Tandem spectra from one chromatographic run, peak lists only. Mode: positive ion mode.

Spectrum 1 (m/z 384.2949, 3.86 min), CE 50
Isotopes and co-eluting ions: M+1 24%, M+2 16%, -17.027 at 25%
59.049[1000], 104.108[379], 151.013[382], 284.167[419]

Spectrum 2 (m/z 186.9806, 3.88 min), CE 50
49.056[538], 119.976[1000], 148.967[512]

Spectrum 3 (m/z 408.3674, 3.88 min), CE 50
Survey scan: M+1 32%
52.231[1000], 94.193[812], 266.784[879]

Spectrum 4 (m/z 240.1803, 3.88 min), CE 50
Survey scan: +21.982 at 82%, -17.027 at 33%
53.958[822], 65.313[1000], 70.920[854], 109.436[828], 228.540[811]

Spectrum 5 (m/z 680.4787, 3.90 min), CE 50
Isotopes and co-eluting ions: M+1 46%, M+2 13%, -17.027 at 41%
112.940[829], 246.797[957], 277.773[872], 400.808[871], 526.009[962], 606.191[1000]

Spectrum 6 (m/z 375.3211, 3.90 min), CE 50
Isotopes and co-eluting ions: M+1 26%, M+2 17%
73.701[848], 102.542[811], 146.084[1000], 292.505[875]

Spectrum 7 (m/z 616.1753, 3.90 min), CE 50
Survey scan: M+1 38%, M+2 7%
193.224[7], 456.102[11], 467.095[22], 468.099[41], 469.109[14], 470.118[16], 471.128[15], 481.110[20], 482.119[70], 483.126[110], 484.138[14], 496.135[28], 497.142[379], 497.237[15], 498.150[605], 557.049[16], 557.163[651], 557.276[17], 616.176[1000]

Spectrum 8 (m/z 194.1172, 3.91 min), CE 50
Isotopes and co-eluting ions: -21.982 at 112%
58.065[262], 112.098[203], 135.044[1000], 194.118[590]

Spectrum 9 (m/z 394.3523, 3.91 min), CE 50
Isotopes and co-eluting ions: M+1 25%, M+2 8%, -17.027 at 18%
50.878[830], 253.120[853], 323.255[1000]

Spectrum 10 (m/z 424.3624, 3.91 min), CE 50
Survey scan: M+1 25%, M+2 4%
76.338[887], 89.060[966], 141.383[1000], 359.826[980]

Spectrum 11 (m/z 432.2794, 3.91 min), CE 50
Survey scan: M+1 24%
84.164[867], 94.771[946], 117.929[1000], 124.359[791], 147.532[863], 341.130[781], 405.539[787]

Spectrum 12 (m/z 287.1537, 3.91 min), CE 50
60.043[181], 81.070[246], 94.088[182], 97.005[423], 177.067[1000], 180.080[773], 197.209[175], 253.272[159]

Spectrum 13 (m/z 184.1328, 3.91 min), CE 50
44.692[827], 52.240[789], 57.615[694], 78.018[843], 147.516[702], 184.133[1000]

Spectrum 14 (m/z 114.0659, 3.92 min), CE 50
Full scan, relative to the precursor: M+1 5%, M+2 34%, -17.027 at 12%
44.049[982], 86.071[81], 114.066[1000]

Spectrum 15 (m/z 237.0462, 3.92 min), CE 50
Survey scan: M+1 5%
75.044[562], 85.028[1000], 126.954[603], 218.976[564], 237.047[777]

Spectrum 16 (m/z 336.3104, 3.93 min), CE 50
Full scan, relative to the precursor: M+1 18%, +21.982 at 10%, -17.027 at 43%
53.566[877], 58.014[1000], 117.869[906]

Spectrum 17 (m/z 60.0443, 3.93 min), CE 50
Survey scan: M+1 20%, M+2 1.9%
42.034[14], 43.018[314], 60.044[1000]

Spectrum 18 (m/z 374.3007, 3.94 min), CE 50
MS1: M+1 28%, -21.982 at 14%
50.139[840], 70.623[944], 112.334[812], 125.416[1000], 128.855[868], 148.950[870], 184.912[916]

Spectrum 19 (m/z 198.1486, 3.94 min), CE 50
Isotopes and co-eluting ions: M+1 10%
45.501[179], 57.845[188], 67.700[220], 74.311[176], 198.149[1000]

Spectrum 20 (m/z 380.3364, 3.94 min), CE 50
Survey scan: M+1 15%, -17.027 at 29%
50.407[839], 110.100[958], 113.131[953], 121.713[891], 230.524[1000], 350.211[948]

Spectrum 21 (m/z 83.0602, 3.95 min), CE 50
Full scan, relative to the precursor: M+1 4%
42.034[1000], 83.060[240]

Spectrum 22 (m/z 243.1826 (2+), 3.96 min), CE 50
81.070[679], 102.091[1000], 179.143[324], 235.880[431], 257.467[361]

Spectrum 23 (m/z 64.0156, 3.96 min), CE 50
43.149[747], 49.635[873], 55.695[1000], 57.898[853]

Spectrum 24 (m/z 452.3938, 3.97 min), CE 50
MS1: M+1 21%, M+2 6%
58.901[600], 89.060[1000], 162.910[653], 321.232[623]

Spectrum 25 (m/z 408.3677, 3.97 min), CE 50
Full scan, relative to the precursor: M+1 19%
73.863[869], 93.240[854], 101.282[1000], 178.314[804], 202.050[834]

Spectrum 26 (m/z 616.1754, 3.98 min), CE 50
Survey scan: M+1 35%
453.083[13], 467.098[20], 468.103[58], 469.112[21], 470.116[14], 471.124[9], 481.113[24], 482.117[73], 483.127[115], 484.132[16], 495.131[10], 496.135[30], 497.072[10], 497.142[432], 497.236[12], 498.150[659], 509.401[8], 542.144[10], 557.050[13], 557.163[637], 557.276[15], 616.176[1000]

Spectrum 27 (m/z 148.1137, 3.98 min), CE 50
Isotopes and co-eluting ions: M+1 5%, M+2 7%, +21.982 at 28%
42.981[121], 45.033[222], 60.081[286], 89.040[166], 148.114[1000]

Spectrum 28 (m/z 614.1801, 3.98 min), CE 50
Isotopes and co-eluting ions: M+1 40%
137.844[142], 234.144[135], 450.272[174], 465.680[163], 481.127[214], 495.147[626], 496.159[794], 555.170[860], 614.180[1000]

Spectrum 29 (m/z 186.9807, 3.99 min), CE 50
47.959[597], 63.094[651], 119.975[1000]

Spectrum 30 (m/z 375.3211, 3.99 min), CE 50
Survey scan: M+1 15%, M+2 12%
55.964[886], 74.936[768], 75.281[802], 93.788[851], 134.272[1000], 192.201[846], 269.602[854]

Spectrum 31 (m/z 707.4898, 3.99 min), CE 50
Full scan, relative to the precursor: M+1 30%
76.628[836], 84.328[818], 133.761[806], 193.089[779], 413.131[1000]

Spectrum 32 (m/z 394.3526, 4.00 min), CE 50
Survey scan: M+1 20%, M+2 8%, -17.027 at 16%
81.056[599], 89.060[617], 323.259[842], 394.349[1000]

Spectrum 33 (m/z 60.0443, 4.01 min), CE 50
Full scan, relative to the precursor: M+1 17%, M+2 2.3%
42.034[9], 43.018[311], 60.044[1000]

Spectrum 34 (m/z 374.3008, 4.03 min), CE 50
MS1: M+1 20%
63.726[695], 66.105[700], 130.401[774], 138.570[1000], 313.428[754]

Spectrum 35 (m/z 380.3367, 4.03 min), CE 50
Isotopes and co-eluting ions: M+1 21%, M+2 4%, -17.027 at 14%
55.726[851], 64.464[840], 89.060[943], 100.698[854], 124.515[986], 125.500[979], 207.497[842], 224.055[818], 265.153[1000], 308.423[929]

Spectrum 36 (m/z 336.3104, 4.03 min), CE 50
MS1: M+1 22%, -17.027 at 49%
57.719[889], 59.869[887], 97.389[897], 120.003[979], 203.875[1000], 219.448[933]

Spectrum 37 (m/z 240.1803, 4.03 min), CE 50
60.369[795], 61.751[895], 67.304[790], 74.446[842], 75.424[957], 77.253[904], 93.454[918], 176.612[898], 235.681[1000]

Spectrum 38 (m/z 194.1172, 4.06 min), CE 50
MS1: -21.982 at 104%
44.009[141], 58.065[342], 135.044[1000], 194.118[568]

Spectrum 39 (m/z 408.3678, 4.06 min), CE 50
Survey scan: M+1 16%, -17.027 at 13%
137.847[833], 263.857[1000], 297.179[871], 328.785[877]

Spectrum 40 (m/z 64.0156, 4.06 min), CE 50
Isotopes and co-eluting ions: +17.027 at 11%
45.891[798], 46.258[1000], 60.780[953]

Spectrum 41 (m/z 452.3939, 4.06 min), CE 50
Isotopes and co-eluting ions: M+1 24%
50.218[607], 58.350[576], 67.243[607], 89.060[1000], 94.169[599], 97.835[615], 137.372[551], 282.028[735]

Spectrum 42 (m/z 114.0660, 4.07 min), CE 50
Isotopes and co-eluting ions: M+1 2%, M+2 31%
44.049[718], 114.066[1000]

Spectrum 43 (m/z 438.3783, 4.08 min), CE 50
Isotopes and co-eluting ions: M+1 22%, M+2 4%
55.518[502], 89.060[1000], 89.241[490], 204.405[544], 350.441[523]

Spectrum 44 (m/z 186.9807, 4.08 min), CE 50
46.137[657], 50.893[772], 78.769[683], 111.202[727], 119.974[1000]

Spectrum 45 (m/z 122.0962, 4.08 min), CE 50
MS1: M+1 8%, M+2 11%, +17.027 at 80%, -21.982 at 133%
54.178[71], 122.096[1000]

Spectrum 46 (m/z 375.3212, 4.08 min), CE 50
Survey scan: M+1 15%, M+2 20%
59.905[989], 63.158[972], 157.440[1000], 173.197[1000]

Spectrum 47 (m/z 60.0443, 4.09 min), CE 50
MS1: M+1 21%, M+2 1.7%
42.034[12], 43.018[381], 60.044[1000]

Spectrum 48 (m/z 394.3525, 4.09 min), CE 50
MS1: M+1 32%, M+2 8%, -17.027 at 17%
88.158[434], 113.308[494], 118.581[479], 323.257[798], 353.653[479], 394.350[1000]

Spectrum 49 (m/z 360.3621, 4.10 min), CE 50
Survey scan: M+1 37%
91.054[1000], 163.999[307], 211.024[294], 268.300[306], 360.365[561]

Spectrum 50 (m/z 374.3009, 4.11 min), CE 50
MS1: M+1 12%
77.951[903], 99.136[956], 149.037[1000], 158.874[961], 295.819[919], 355.909[935]

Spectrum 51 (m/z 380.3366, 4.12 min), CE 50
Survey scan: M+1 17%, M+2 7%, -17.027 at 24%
51.959[694], 53.961[747], 62.025[1000], 93.104[855], 100.019[743], 130.028[754], 164.861[841], 170.830[711], 184.104[774], 215.884[691], 221.187[837], 226.168[865], 238.931[808], 240.137[792], 258.087[706], 274.721[772], 277.088[829], 293.202[709], 318.149[794], 361.082[700], 368.170[764], 380.334[895]

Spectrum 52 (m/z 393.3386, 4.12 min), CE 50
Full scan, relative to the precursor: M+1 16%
80.080[108], 132.058[115], 231.277[143], 250.162[196], 251.167[224], 322.254[1000]

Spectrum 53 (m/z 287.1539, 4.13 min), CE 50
59.965[186], 97.005[261], 143.902[197], 177.067[817], 180.080[1000], 181.088[237]

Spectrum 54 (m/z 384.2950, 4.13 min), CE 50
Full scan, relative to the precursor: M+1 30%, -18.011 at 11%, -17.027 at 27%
52.569[848], 66.593[858], 93.865[928], 109.520[783], 149.342[852], 189.532[878], 207.560[1000], 236.933[924], 261.009[884]

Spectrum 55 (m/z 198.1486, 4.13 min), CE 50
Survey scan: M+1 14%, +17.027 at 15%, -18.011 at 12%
63.403[225], 65.195[247], 72.471[263], 87.850[243], 106.515[205], 151.989[233], 153.141[227], 166.699[226], 186.601[224], 198.148[1000]

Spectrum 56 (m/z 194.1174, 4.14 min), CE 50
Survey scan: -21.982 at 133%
51.018[146], 58.065[328], 107.049[395], 135.044[1000], 194.117[544]

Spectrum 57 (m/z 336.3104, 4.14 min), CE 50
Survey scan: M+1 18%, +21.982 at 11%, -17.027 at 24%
79.898[793], 125.833[953], 214.849[1000], 223.990[914]

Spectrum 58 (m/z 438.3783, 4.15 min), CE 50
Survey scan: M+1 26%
78.007[503], 89.060[1000], 200.876[547], 205.853[540], 322.278[529]

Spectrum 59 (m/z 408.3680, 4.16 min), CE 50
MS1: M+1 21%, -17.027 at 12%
79.827[833], 83.605[878], 99.936[914], 188.408[1000]

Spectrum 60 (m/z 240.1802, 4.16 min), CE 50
53.978[765], 75.322[783], 85.978[807], 94.116[854], 94.491[891], 94.791[781], 146.235[1000]

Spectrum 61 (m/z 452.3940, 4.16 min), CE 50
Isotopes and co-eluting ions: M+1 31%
89.060[1000], 94.986[610], 152.147[452], 242.208[518]

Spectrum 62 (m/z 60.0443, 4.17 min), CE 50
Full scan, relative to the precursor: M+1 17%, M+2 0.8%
42.034[14], 43.018[339], 60.044[1000]

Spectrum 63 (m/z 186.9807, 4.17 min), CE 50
56.220[849], 58.065[925], 58.882[840], 89.162[881], 119.976[1000]

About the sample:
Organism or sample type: Homo sapiens (uninfected)
Instrument: Thermo Orbitrap Exploris 240
Treatment: vehicle (DMSO)
Health: uninfected
Material: red blood cells
Time: 8 h
Sample: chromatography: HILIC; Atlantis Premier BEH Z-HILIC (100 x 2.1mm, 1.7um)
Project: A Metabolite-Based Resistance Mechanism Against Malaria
